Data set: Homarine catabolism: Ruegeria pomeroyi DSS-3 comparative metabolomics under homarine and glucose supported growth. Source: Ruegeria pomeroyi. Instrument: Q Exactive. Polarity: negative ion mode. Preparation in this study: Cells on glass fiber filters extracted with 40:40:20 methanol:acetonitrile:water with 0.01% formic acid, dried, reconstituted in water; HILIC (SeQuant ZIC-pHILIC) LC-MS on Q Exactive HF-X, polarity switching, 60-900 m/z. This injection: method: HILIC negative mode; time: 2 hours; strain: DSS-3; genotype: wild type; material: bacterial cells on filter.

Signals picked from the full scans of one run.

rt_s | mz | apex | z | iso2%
4 | 228.0697 | 2.5e5 | - | -
4 | 750.7437 | 1.3e5 | - | -
4 | 208.0437 | 1.3e5 | - | -
4 | 752.7397 | 9.3e4 | - | -
4 | 224.0386 | 8.0e4 | - | -
4 | 198.0226 | 7.6e4 | - | -
4 | 225.0464 | 6.2e4 | - | -
4 | 142.0039 | 5.9e4 | - | -
5 | 71.0127 | 4.3e5 | - | -
5 | 128.0343 | 3.9e5 | - | -
5 | 124.0147 | 3.5e5 | - | -
5 | 112.0141 | 2.3e5 | - | -
5 | 138.0187 | 1.9e5 | - | -
5 | 71.0239 | 1.7e5 | - | -
5 | 84.0443 | 1.5e5 | - | -
5 | 101.9821 | 1.2e5 | - | -
5 | 152.0345 | 7.2e4 | - | -
7 | 124.0870 | 6.8e4 | - | -
8 | 281.2487 | 2.4e5 | - | -
8 | 136.8907 | 1.4e5 | - | -
9 | 88.9869 | 1.2e5 | - | -
9 | 115.0390 | 8.7e4 | - | -
9 | 129.0547 | 5.9e4 | - | -
9 | 339.2000 | 4.5e4 | - | -
9 | 123.9010 | 4.5e4 | - | -
10 | 101.0345 | 5.5e4 | - | -
11 | 110.0349 | 3.2e5 | - | -
11 | 87.0439 | 1.6e5 | - | -
11 | 185.0821 | 4.7e4 | - | -
11 | 157.0113 | 4.6e4 | - | -
12 | 200.0937 | 5.1e4 | - | -
12 | 148.1123 | 4.1e4 | - | -
13 | 107.0433 | 3.6e5 | - | -
13 | 171.0669 | 2.5e5 | - | -
13 | 131.0354 | 2.3e5 | - | -
13 | 111.0553 | 1.7e5 | - | -
13 | 186.0779 | 1.6e5 | - | -
13 | 102.0549 | 1.4e5 | - | -
13 | 134.0714 | 1.3e5 | - | -
13 | 189.0775 | 1.2e5 | - | -
13 | 116.0244 | 1.1e5 | - | -
13 | 177.0775 | 1.1e5 | - | -
13 | 146.0715 | 1.1e5 | - | -
13 | 135.0667 | 1.1e5 | - | -
13 | 162.0778 | 1.1e5 | - | -
13 | 198.0779 | 9.5e4 | - | -
13 | 135.0555 | 8.0e4 | - | -
13 | 190.0730 | 7.5e4 | - | -
13 | 104.0243 | 7.4e4 | - | -
13 | 174.0778 | 7.1e4 | - | -
13 | 146.0351 | 6.4e4 | - | -
13 | 225.0891 | 6.2e4 | - | -
13 | 156.0559 | 6.1e4 | - | -
13 | 187.0617 | 6.0e4 | - | -
13 | 109.0508 | 5.2e4 | - | -
13 | 61.0270 | 5.1e4 | - | -
13 | 164.0821 | 4.3e4 | - | -
13 | 95.0603 | 4.1e4 | - | -
14 | 61.0166 | 1.4e5 | - | -
14 | 61.9981 | 6.9e4 | - | -
14 | 140.0456 | 6.4e4 | - | -
14 | 161.0461 | 5.0e4 | - | -
14 | 84.0273 | 4.6e4 | - | -
15 | 61.0143 | 7.0e4 | - | -
15 | 164.0458 | 4.5e4 | - | -
15 | 170.9962 | 3.5e4 | - | -
16 | 158.0075 | 2.2e5 | - | -
17 | 61.0006 | 2.4e5 | - | -
17 | 283.6298 | 4.5e4 | - | -
17 | 122.9665 | 4.0e4 | - | -
17 | 122.0237 | 3.9e4 | - | -
18 | 283.6376 | 5.0e4 | - | -
19 | 92.0494 | 1.1e5 | - | -
19 | 228.0697 | 4.3e4 | - | -
20 | 76.0110 | 3.8e4 | - | -
21 | 157.0149 | 3.8e5 | - | -
22 | 214.0813 | 1.6e5 | - | -
22 | 98.0236 | 1.6e5 | - | -
22 | 61.0262 | 4.6e4 | - | -
22 | 227.0183 | 4.4e4 | - | -
22 | 78.9177 | 3.8e4 | - | -
22 | 97.0032 | 3.6e4 | - | -
23 | 82.0286 | 3.2e5 | - | -
23 | 73.0283 | 1.9e5 | - | -
23 | 61.0166 | 1.8e5 | - | -
23 | 108.0192 | 1.4e5 | - | -
23 | 173.0825 | 1.3e5 | - | -
23 | 125.0346 | 1.1e5 | - | -
23 | 98.0349 | 8.7e4 | - | -
23 | 138.0300 | 6.7e4 | - | -
23 | 120.0193 | 4.6e4 | - | -
23 | 109.0509 | 4.5e4 | - | -
23 | 132.0193 | 4.4e4 | - | -
23 | 139.0504 | 4.3e4 | - | -
23 | 225.0891 | 4.0e4 | - | -
23 | 115.0502 | 3.9e4 | - | -
23 | 115.0138 | 3.8e4 | - | -
24 | 156.0559 | 5.3e4 | - | -
24 | 110.0236 | 4.3e4 | - | -
24 | 158.0465 | 4.3e4 | - | -
24 | 184.0622 | 4.2e4 | - | -
24 | 158.0715 | 4.2e4 | - | -
25 | 200.0939 | 5.1e4 | - | -
27 | 84.0192 | 5.8e4 | - | -
27 | 228.0696 | 3.7e4 | - | -
28 | 66.0085 | 1.9e5 | - | -
28 | 150.0664 | 1.8e5 | - | -
28 | 161.0460 | 7.2e4 | - | -
28 | 204.0888 | 4.8e4 | - | -
28 | 183.0670 | 4.0e4 | - | -
28 | 150.0300 | 3.6e4 | - | -
29 | 146.0239 | 4.6e4 | - | -
30 | 339.1998 | 5.0e4 | - | -
31 | 61.1155 | 1.4e5 | - | -
32 | 141.0006 | 1.0e5 | - | -
32 | 216.0888 | 4.9e4 | - | -
32 | 110.0429 | 3.9e4 | - | -
33 | 119.0240 | 5.3e4 | - | -
33 | 61.9862 | 4.4e4 | - | -
33 | 215.0094 | 3.6e4 | - | -
33 | 138.0299 | 3.5e4 | - | -
35 | 101.0345 | 3.7e4 | - | -
36 | 210.0782 | 3.8e4 | - | -
38 | 61.0173 | 1.1e5 | - | -
38 | 474.2859 | 4.7e4 | - | -
40 | 117.9276 | 9.1e4 | - | -
40 | 117.0910 | 6.4e4 | - | -
41 | 117.0182 | 1.0e5 | - | -
41 | 146.9651 | 6.6e4 | - | -
41 | 118.9258 | 3.5e4 | - | -
43 | 61.0166 | 2.3e5 | - | -
43 | 183.0669 | 6.7e4 | - | -
44 | 174.0777 | 5.7e4 | - | -
44 | 148.0619 | 3.8e4 | - | -
45 | 206.0465 | 4.3e4 | - | -
45 | 226.9855 | 4.2e4 | - | -
46 | 238.1276 | 7.1e4 | - | -
46 | 235.9533 | 4.8e4 | - | -
46 | 171.1019 | 3.9e4 | - | -
49 | 101.0596 | 1.4e5 | - | -
49 | 110.0237 | 4.2e4 | - | -
50 | 120.0556 | 4.1e5 | - | -
50 | 163.0617 | 1.8e5 | - | -
50 | 93.0083 | 1.2e5 | - | -
50 | 96.0555 | 1.0e5 | - | -
50 | 162.0777 | 8.2e4 | - | -
50 | 119.0604 | 7.8e4 | - | -
50 | 210.0782 | 5.6e4 | - | -
50 | 213.0882 | 5.6e4 | - | -
50 | 216.0886 | 4.7e4 | - | -
50 | 100.0029 | 4.0e4 | - | -
51 | 202.0729 | 5.8e4 | - | -
52 | 157.0113 | 4.0e4 | - | -
52 | 206.1626 | 3.9e4 | - | -
52 | 162.9593 | 3.8e4 | - | -
53 | 84.0272 | 4.5e4 | - | -
53 | 226.9813 | 4.2e4 | - | -
53 | 84.0443 | 4.1e4 | - | -
54 | 250.1448 | 5.9e4 | - | -
57 | 115.0058 | 4.3e4 | - | -
58 | 265.1574 | 3.5e4 | - | -
61 | 117.9276 | 7.5e4 | - | -
61 | 104.0242 | 4.9e4 | - | -
61 | 241.2172 | 4.0e4 | - | -
61 | 61.0259 | 3.8e4 | - | -
63 | 202.0729 | 4.6e4 | - | -
63 | 138.0299 | 4.5e4 | - | -
63 | 164.0821 | 4.2e4 | - | -
63 | 135.9441 | 3.7e4 | - | -
64 | 145.0510 | 3.6e5 | - | -
64 | 61.0166 | 1.5e5 | - | -
64 | 185.0824 | 5.9e4 | - | -
64 | 123.0666 | 5.9e4 | - | -
64 | 225.0890 | 5.4e4 | - | -
64 | 146.0351 | 5.2e4 | - | -
64 | 184.0622 | 4.8e4 | - | -
64 | 216.0888 | 4.8e4 | - | -
64 | 119.0240 | 4.6e4 | - | -
64 | 101.0230 | 4.2e4 | - | -
64 | 72.9919 | 3.6e4 | - | -
64 | 170.9961 | 3.6e4 | - | -
65 | 121.0509 | 3.2e5 | - | -
65 | 130.0400 | 2.6e5 | - | -
65 | 131.0353 | 2.6e5 | - | -
65 | 148.0507 | 2.1e5 | - | -
65 | 171.0669 | 2.0e5 | - | -
65 | 147.0667 | 1.9e5 | - | -
65 | 157.0511 | 1.9e5 | - | -
65 | 150.0664 | 1.7e5 | - | -
65 | 159.0668 | 1.7e5 | - | -
65 | 177.0774 | 1.2e5 | - | -
65 | 90.0086 | 1.2e5 | - | -
65 | 146.0714 | 1.1e5 | - | -
65 | 149.0460 | 1.0e5 | - | -
65 | 96.0555 | 9.9e4 | - | -
65 | 172.0621 | 9.1e4 | - | -
65 | 161.0460 | 7.8e4 | - | -
65 | 116.0243 | 7.6e4 | - | -
65 | 200.0937 | 7.5e4 | - | -
65 | 133.0397 | 5.8e4 | - | -
65 | 190.0729 | 5.5e4 | - | -
65 | 158.0464 | 5.4e4 | - | -
65 | 92.0323 | 5.3e4 | - | -
65 | 174.0777 | 4.9e4 | - | -
65 | 156.0558 | 4.5e4 | - | -
65 | 160.0622 | 4.4e4 | - | -
65 | 188.0572 | 4.2e4 | - | -
65 | 199.0733 | 4.2e4 | - | -
65 | 183.0670 | 4.1e4 | - | -
65 | 158.0715 | 4.0e4 | - | -
65 | 191.0933 | 3.7e4 | - | -
65 | 95.0603 | 3.6e4 | - | -
67 | 232.9242 | 4.3e4 | - | -
70 | 109.0508 | 6.4e4 | - | -
70 | 104.0243 | 6.0e4 | - | -
72 | 76.9869 | 7.2e4 | - | -
72 | 239.0595 | 5.1e4 | - | -
72 | 157.0113 | 3.9e4 | - | -
72 | 126.0298 | 3.8e4 | - | -
73 | 115.0026 | 4.4e4 | - | -
73 | 479.0698 | 4.1e4 | - | -
74 | 683.2768 | 8.1e4 | - | -
74 | 101.0345 | 3.6e4 | - | -
75 | 481.0348 | 9.0e4 | - | -
75 | 859.3800 | 6.4e4 | - | -
75 | 426.9679 | 5.9e4 | - | -
75 | 381.0217 | 5.1e4 | - | -
76 | 415.0573 | 6.5e4 | - | -
76 | 379.0763 | 4.4e4 | - | -
77 | 298.9430 | 3.6e5 | - | -
77 | 417.0226 | 1.8e5 | - | -
77 | 315.0639 | 1.7e5 | - | -
77 | 365.0605 | 1.4e5 | - | -
77 | 401.0273 | 1.3e5 | - | -
77 | 165.0402 | 6.7e4 | - | -
77 | 539.3797 | 4.2e4 | - | -
77 | 445.0680 | 3.7e4 | - | -
78 | 351.0449 | 4.3e5 | 1 | -
78 | 611.2555 | 2.4e5 | 1 | -
78 | 337.0152 | 9.1e4 | - | -
78 | 465.0398 | 6.0e4 | - | -
78 | 133.0590 | 4.8e4 | - | -
78 | 216.0886 | 4.6e4 | - | -
79 | 301.0481 | 3.3e5 | 1 | -
79 | 481.3378 | 5.7e4 | - | -
79 | 265.1575 | 4.2e4 | - | -
80 | 212.9788 | 9.4e4 | - | -
80 | 61.0031 | 6.9e4 | - | -
80 | 429.0731 | 5.9e4 | - | -
80 | 353.0101 | 2.2e5 | - | -
80 | 168.9886 | 1.8e5 | - | -
80 | 287.0325 | 1.7e5 | - | -
80 | 567.2292 | 1.7e5 | 1 | -
80 | 241.1444 | 6.6e4 | - | -
80 | 387.1693 | 5.0e4 | - | -
80 | 381.0555 | 4.6e4 | - | -
81 | 293.1760 | 2.7e5 | 1 | -
81 | 237.0353 | 2.0e5 | - | -
81 | 61.0169 | 1.8e5 | - | -
82 | 201.1492 | 8.9e4 | - | -
82 | 224.0562 | 6.1e4 | - | -
82 | 273.0028 | 5.3e4 | - | -
82 | 184.0622 | 5.0e4 | - | -
82 | 251.0511 | 4.9e4 | - | -
82 | 197.1543 | 3.5e4 | - | -
83 | 329.1278 | 4.9e4 | - | -
84 | 401.0877 | 1.0e5 | 1 | -
84 | 203.0133 | 4.3e4 | - | -
84 | 193.1076 | 3.9e4 | - | -
85 | 171.1383 | 1.7e5 | - | -
85 | 122.0349 | 1.0e5 | - | -
85 | 71.0126 | 5.2e4 | - | -
85 | 567.2654 | 4.8e4 | - | -
85 | 187.1333 | 4.1e4 | - | -
85 | 61.0263 | 3.5e4 | - | -
86 | 313.1448 | 5.7e4 | - | -
86 | 213.1493 | 5.2e4 | - | -
87 | 101.0596 | 1.1e5 | - | -
87 | 162.9815 | 7.0e4 | - | -
87 | 253.1445 | 5.4e4 | - | -
87 | 225.1129 | 4.4e4 | - | -
87 | 229.1443 | 3.9e4 | - | -
87 | 207.0659 | 3.8e4 | - | -
87 | 343.1552 | 3.6e4 | - | -
88 | 199.1336 | 1.8e5 | - | -
88 | 423.2964 | 7.3e4 | - | -
88 | 317.0428 | 4.9e4 | - | -
88 | 158.0716 | 4.5e4 | - | -
88 | 211.1335 | 4.2e4 | - | -
88 | 207.0295 | 3.8e4 | - | -
88 | 337.3307 | 3.6e4 | - | -
88 | 226.9535 | 3.6e4 | - | -
89 | 288.9976 | 1.5e5 | - | -
89 | 173.1176 | 1.0e5 | - | -
89 | 172.0621 | 9.3e4 | - | -
89 | 423.1358 | 6.3e4 | - | -
89 | 225.0890 | 5.3e4 | - | -
89 | 110.0430 | 4.8e4 | - | -
89 | 108.0385 | 4.7e4 | - | -
89 | 202.0728 | 4.7e4 | - | -
89 | 183.0668 | 4.1e4 | - | -
89 | 170.9961 | 4.1e4 | - | -
89 | 109.0509 | 4.1e4 | - | -
89 | 114.9350 | 3.7e4 | - | -
90 | 200.0937 | 5.7e4 | - | -
90 | 165.0774 | 4.8e4 | - | -
90 | 160.0508 | 4.6e4 | - | -
90 | 140.0456 | 4.0e4 | - | -
90 | 122.0349 | 1.3e5 | - | -
90 | 365.2544 | 9.1e4 | - | -
90 | 177.0915 | 7.2e4 | - | -
90 | 173.0049 | 5.0e4 | - | -
90 | 92.0323 | 4.7e4 | - | -
91 | 214.0813 | 1.3e5 | - | -
91 | 84.0191 | 6.1e4 | - | -
91 | 199.0973 | 4.9e4 | - | -
91 | 76.9868 | 4.3e4 | - | -
91 | 215.1649 | 3.6e4 | - | -
92 | 159.1018 | 5.1e4 | - | -
92 | 271.0859 | 4.6e4 | - | -
92 | 226.9486 | 4.5e4 | - | -
92 | 80.9157 | 3.9e4 | - | -
92 | 329.1393 | 3.6e4 | - | -
93 | 319.1400 | 1.9e5 | - | -
93 | 173.0224 | 7.0e4 | - | -
93 | 221.0814 | 5.0e4 | - | -
94 | 61.0166 | 1.4e5 | - | -
94 | 503.1440 | 4.1e4 | - | -
95 | 227.0922 | 1.3e5 | - | -
95 | 241.0717 | 6.0e4 | - | -
96 | 307.2126 | 7.0e4 | - | -
96 | 257.1758 | 4.8e4 | - | -
96 | 357.1193 | 3.9e4 | - | -
96 | 433.1713 | 3.6e4 | - | -
97 | 61.0012 | 1.5e5 | - | -
97 | 179.0342 | 1.0e5 | - | -
97 | 267.1239 | 5.3e4 | - | -
97 | 113.0758 | 5.0e4 | - | -
98 | 66.0085 | 1.8e5 | - | -
98 | 185.1177 | 8.6e4 | - | -
98 | 242.1761 | 8.1e4 | - | -
98 | 159.0067 | 6.8e4 | - | -
98 | 165.0402 | 6.2e4 | - | -
98 | 165.0189 | 5.8e4 | - | -
98 | 61.0256 | 3.8e4 | - | -
98 | 193.0137 | 3.5e4 | - | -
99 | 61.0165 | 1.8e5 | - | -
100 | 197.0814 | 8.5e4 | - | -
100 | 61.0139 | 7.2e4 | - | -
100 | 175.0971 | 4.8e4 | - | -
100 | 245.0666 | 4.7e4 | - | -
100 | 61.0266 | 4.1e4 | - | -
102 | 333.1194 | 1.0e5 | - | -
102 | 145.0861 | 7.7e4 | - | -
102 | 206.1627 | 4.2e4 | - | -
102 | 226.9439 | 3.8e4 | - | -
102 | 171.1019 | 2.8e5 | - | -
102 | 115.0390 | 5.0e4 | - | -
102 | 225.0766 | 4.5e4 | - | -
103 | 123.9010 | 4.0e4 | - | -
104 | 89.0133 | 7.8e4 | - | -
104 | 143.0704 | 4.1e4 | - | -
105 | 207.0118 | 6.0e4 | - | -
105 | 273.0983 | 5.6e4 | - | -
106 | 381.0892 | 2.4e5 | - | -
106 | 182.0453 | 9.8e4 | - | -
106 | 61.9981 | 9.3e4 | - | -
106 | 169.0135 | 6.1e4 | - | -
107 | 171.0669 | 4.3e5 | - | -
107 | 159.0667 | 4.3e5 | - | -
107 | 65.9973 | 4.2e5 | - | -
107 | 110.0348 | 4.1e5 | - | -
107 | 147.0667 | 4.1e5 | - | -
107 | 123.0553 | 4.1e5 | - | -
107 | 130.0401 | 4.0e5 | - | -
107 | 111.0552 | 3.9e5 | - | -
107 | 157.0511 | 3.9e5 | - | -
107 | 118.0400 | 3.9e5 | - | -
107 | 150.0664 | 3.8e5 | - | -
107 | 138.0663 | 3.6e5 | - | -
107 | 122.0349 | 3.5e5 | - | -
107 | 107.0240 | 3.4e5 | - | -
107 | 95.0239 | 3.4e5 | - | -
107 | 134.0714 | 3.3e5 | - | -
107 | 175.0618 | 3.2e5 | - | -
107 | 108.0556 | 3.0e5 | - | -
107 | 186.0778 | 2.7e5 | - | -
107 | 135.0666 | 2.5e5 | - | -
107 | 108.0192 | 2.5e5 | - | -
107 | 177.0774 | 2.5e5 | - | -
107 | 173.0825 | 2.2e5 | - | -
107 | 172.0621 | 2.2e5 | - | -
107 | 162.0665 | 2.1e5 | - | -
107 | 146.0715 | 2.1e5 | - | -
107 | 97.0395 | 2.0e5 | - | -
107 | 198.0780 | 1.9e5 | - | -
107 | 160.0620 | 1.9e5 | - | -
107 | 98.0236 | 1.8e5 | - | -
107 | 67.0289 | 1.8e5 | - | -
107 | 125.0346 | 1.7e5 | - | -
